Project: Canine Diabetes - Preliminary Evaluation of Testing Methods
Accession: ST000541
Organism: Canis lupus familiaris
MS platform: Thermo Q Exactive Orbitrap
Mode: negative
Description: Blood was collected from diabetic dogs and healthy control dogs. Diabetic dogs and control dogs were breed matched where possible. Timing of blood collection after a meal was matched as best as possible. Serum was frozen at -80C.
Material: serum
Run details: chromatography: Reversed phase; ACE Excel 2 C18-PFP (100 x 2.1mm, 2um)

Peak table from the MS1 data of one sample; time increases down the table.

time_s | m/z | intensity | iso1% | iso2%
53 | 276.066 | 5.4e5 | 15 | 4
53 | 347.003 | 1.4e5 | - | -
53 | 159.041 | 1.3e5 | - | -
53 | 133.992 | 8.5e4 | - | -
53 | 237.015 | 1.7e5 | - | -
53 | 187.072 | 9.9e4 | - | -
53 | 247.043 | 1.7e5 | - | -
53 | 359.119 | 8.4e4 | - | -
53 | 181.061 | 3.1e5 | - | -
54 | 88.040 | 5.1e5 | - | -
54 | 133.081 | 3.6e5 | - | -
54 | 367.106 | 3.1e5 | 13 | -
54 | 160.061 | 3.1e5 | 7 | -
54 | 198.049 | 2.7e5 | - | -
54 | 427.019 | 2.5e5 | 14 | -
54 | 166.039 | 1.4e5 | - | -
54 | 341.999 | 1.2e5 | - | -
54 | 91.059 | 1.1e5 | - | -
54 | 373.000 | 8.5e4 | - | -
54 | 366.108 | 7.2e4 | - | -
54 | 197.808 | 2.3e5 | - | -
54 | 195.811 | 1.8e5 | - | -
54 | 364.099 | 1.3e5 | 10 | -
54 | 199.805 | 1.1e5 | - | -
54 | 232.974 | 1.0e5 | - | -
54 | 296.086 | 7.8e4 | - | -
54 | 89.075 | 1.1e5 | - | -
54 | 246.063 | 1.1e5 | - | -
54 | 88.899 | 1.0e5 | - | -
54 | 276.042 | 7.3e4 | - | -
55 | 313.065 | 1.9e5 | - | -
55 | 278.099 | 1.8e5 | - | -
55 | 224.080 | 1.7e5 | - | -
55 | 418.903 | 1.1e5 | - | -
55 | 132.995 | 1.0e5 | - | -
55 | 300.081 | 9.0e4 | - | -
55 | 403.060 | 8.2e4 | - | -
55 | 145.098 | 1.5e5 | - | -
55 | 335.048 | 1.5e5 | - | -
55 | 290.088 | 1.4e5 | - | -
55 | 152.978 | 1.4e5 | - | -
55 | 256.092 | 1.3e5 | - | -
55 | 380.083 | 1.1e5 | 23 | -
55 | 243.028 | 8.1e4 | - | -
55 | 141.067 | 7.6e4 | - | -
55 | 148.029 | 2.7e5 | - | -
55 | 181.018 | 2.0e5 | 8 | -
55 | 112.015 | 1.2e5 | - | -
55 | 224.068 | 8.0e4 | - | -
55 | 156.041 | 7.9e4 | - | -
55 | 182.046 | 6.0e5 | 9 | -
55 | 138.056 | 1.6e5 | - | -
55 | 150.024 | 1.0e5 | - | -
56 | 112.052 | 5.6e5 | 4 | -
56 | 97.004 | 3.0e5 | - | -
56 | 114.031 | 9.1e4 | - | -
56 | 130.999 | 8.0e4 | - | -
56 | 182.057 | 1.7e5 | - | -
56 | 318.142 | 1.4e5 | - | -
56 | 147.030 | 2.4e5 | - | -
56 | 83.013 | 1.2e5 | - | -
56 | 349.209 | 9.8e4 | 20 | -
56 | 307.088 | 9.8e4 | - | -
56 | 264.109 | 2.8e5 | 16 | -
56 | 274.091 | 2.0e5 | - | -
56 | 126.031 | 1.8e5 | - | -
56 | 357.179 | 1.2e5 | 27 | 36
56 | 264.062 | 1.1e5 | - | -
56 | 164.986 | 1.1e5 | - | -
56 | 662.299 | 8.6e4 | - | -
56 | 452.066 | 8.5e4 | - | -
56 | 318.080 | 7.8e4 | - | -
56 | 258.064 | 4.2e5 | 7 | -
56 | 348.059 | 1.8e5 | 13 | -
56 | 367.208 | 1.6e5 | 21 | -
56 | 208.986 | 1.2e5 | - | -
56 | 250.986 | 7.9e4 | - | -
56 | 572.303 | 7.9e4 | 32 | -
57 | 501.194 | 4.9e5 | 25 | 5
57 | 452.189 | 1.7e5 | - | -
57 | 368.083 | 1.5e5 | 15 | -
57 | 528.313 | 1.1e5 | 24 | -
57 | 177.063 | 8.9e4 | - | -
57 | 518.285 | 7.3e4 | - | -
57 | 336.062 | 7.1e4 | - | -
57 | 468.030 | 8.5e4 | - | -
57 | 327.123 | 1.0e5 | - | -
57 | 280.140 | 2.7e5 | 11 | -
57 | 362.070 | 2.1e5 | 15 | -
57 | 281.015 | 1.7e5 | - | -
57 | 99.009 | 9.9e4 | - | -
57 | 151.007 | 9.2e4 | - | -
57 | 155.046 | 4.1e5 | 9 | -
57 | 247.063 | 2.1e5 | 13 | -
57 | 334.198 | 2.0e5 | 20 | -
57 | 176.993 | 1.3e5 | - | -
58 | 226.996 | 1.7e5 | - | -
58 | 231.012 | 1.5e5 | 8 | -
58 | 217.046 | 1.2e5 | - | -
58 | 125.036 | 9.7e4 | - | -
58 | 194.049 | 1.6e5 | - | -
58 | 161.009 | 1.2e5 | - | -
58 | 211.066 | 8.6e4 | - | -
58 | 241.081 | 3.1e5 | 9 | -
58 | 231.052 | 1.3e5 | - | -
58 | 136.863 | 9.8e4 | - | -
58 | 263.088 | 8.2e4 | - | -
58 | 132.868 | 3.4e5 | - | -
58 | 134.865 | 3.0e5 | - | -
58 | 285.070 | 1.4e5 | - | -
58 | 98.949 | 1.0e5 | - | -
58 | 102.019 | 5.6e5 | 5 | -
58 | 307.053 | 2.6e5 | - | -
58 | 253.034 | 1.5e5 | - | -
59 | 157.872 | 3.7e5 | - | -
59 | 188.067 | 1.6e5 | - | -
59 | 278.063 | 1.4e5 | - | -
59 | 145.062 | 1.4e5 | - | -
59 | 100.988 | 1.4e5 | - | -
59 | 188.002 | 1.2e5 | - | -
59 | 159.869 | 8.8e4 | - | -
59 | 196.028 | 6.1e5 | 5 | 6
59 | 155.874 | 5.2e5 | - | -
59 | 353.995 | 2.4e5 | 13 | -
59 | 187.022 | 2.1e5 | - | -
59 | 280.104 | 1.8e5 | - | -
59 | 336.008 | 9.3e4 | - | -
59 | 146.908 | 8.5e4 | - | -
59 | 370.099 | 7.7e4 | - | -
60 | 351.997 | 5.1e5 | - | -
60 | 241.823 | 9.7e4 | - | -
60 | 353.011 | 7.5e4 | 14 | -
60 | 182.874 | 7.3e4 | - | -
60 | 220.814 | 1.4e5 | - | -
60 | 183.004 | 1.0e5 | - | -
60 | 135.971 | 1.1e5 | - | -
60 | 231.978 | 7.3e4 | - | -
60 | 180.900 | 7.1e4 | - | -
60 | 118.051 | 5.1e5 | 5 | -
60 | 201.026 | 3.5e5 | 8 | -
60 | 115.015 | 2.3e5 | - | -
60 | 185.845 | 1.4e5 | - | -
60 | 218.817 | 1.4e5 | - | -
60 | 157.062 | 7.3e4 | - | -
60 | 269.123 | 7.1e4 | - | -
61 | 256.991 | 4.0e5 | 6 | 11
61 | 291.022 | 2.6e5 | 10 | -
61 | 158.021 | 2.5e5 | - | -
61 | 89.075 | 1.2e5 | - | -
61 | 174.041 | 7.7e4 | - | -
61 | 88.901 | 7.1e4 | - | -
61 | 188.093 | 9.8e4 | - | -
61 | 190.072 | 7.9e4 | - | -
61 | 112.040 | 7.7e4 | - | -
61 | 164.947 | 1.4e5 | - | -
62 | 239.077 | 1.7e5 | 10 | -
62 | 227.115 | 1.8e5 | 13 | -
62 | 199.805 | 1.7e5 | - | -
62 | 197.808 | 3.2e5 | - | -
62 | 195.811 | 2.8e5 | - | -
62 | 317.110 | 1.3e5 | 14 | -
62 | 198.936 | 1.1e5 | - | -
62 | 234.026 | 7.6e4 | - | -
62 | 255.822 | 7.2e4 | - | -
63 | 89.010 | 1.9e5 | - | -
63 | 88.899 | 7.5e4 | - | -
63 | 115.004 | 3.7e5 | 4 | -
63 | 126.020 | 2.7e5 | - | -
63 | 244.991 | 1.9e5 | 5 | -
63 | 163.061 | 1.8e5 | - | -
63 | 264.965 | 1.3e5 | - | -
63 | 201.001 | 7.4e4 | - | -
63 | 190.928 | 2.4e5 | - | -
63 | 146.939 | 1.6e5 | - | -
64 | 298.917 | 1.9e5 | - | -
64 | 260.088 | 9.5e4 | - | -
64 | 394.073 | 8.3e4 | - | -
64 | 178.054 | 7.8e4 | - | -
64 | 152.996 | 1.1e5 | - | -
64 | 304.079 | 7.1e4 | - | -
64 | 163.025 | 3.6e5 | 6 | -
64 | 149.045 | 1.1e5 | - | -
64 | 369.005 | 8.3e4 | - | -
64 | 222.008 | 1.8e5 | - | -
64 | 293.081 | 1.8e5 | - | -
64 | 236.968 | 1.1e5 | - | -
65 | 139.051 | 2.5e5 | 8 | -
65 | 241.044 | 7.1e4 | - | -
65 | 196.073 | 3.1e5 | 10 | -
65 | 225.044 | 3.4e5 | 11 | -
66 | 263.052 | 1.3e5 | - | -
66 | 215.015 | 3.0e5 | - | -
66 | 247.093 | 1.2e5 | - | -
66 | 175.025 | 4.2e5 | 9 | -
66 | 131.035 | 3.4e5 | 6 | -
66 | 146.961 | 2.2e5 | - | -
66 | 217.012 | 1.1e5 | 21 | -
66 | 164.836 | 3.5e5 | - | -
66 | 262.002 | 2.8e5 | - | -
66 | 191.020 | 2.7e5 | 10 | -
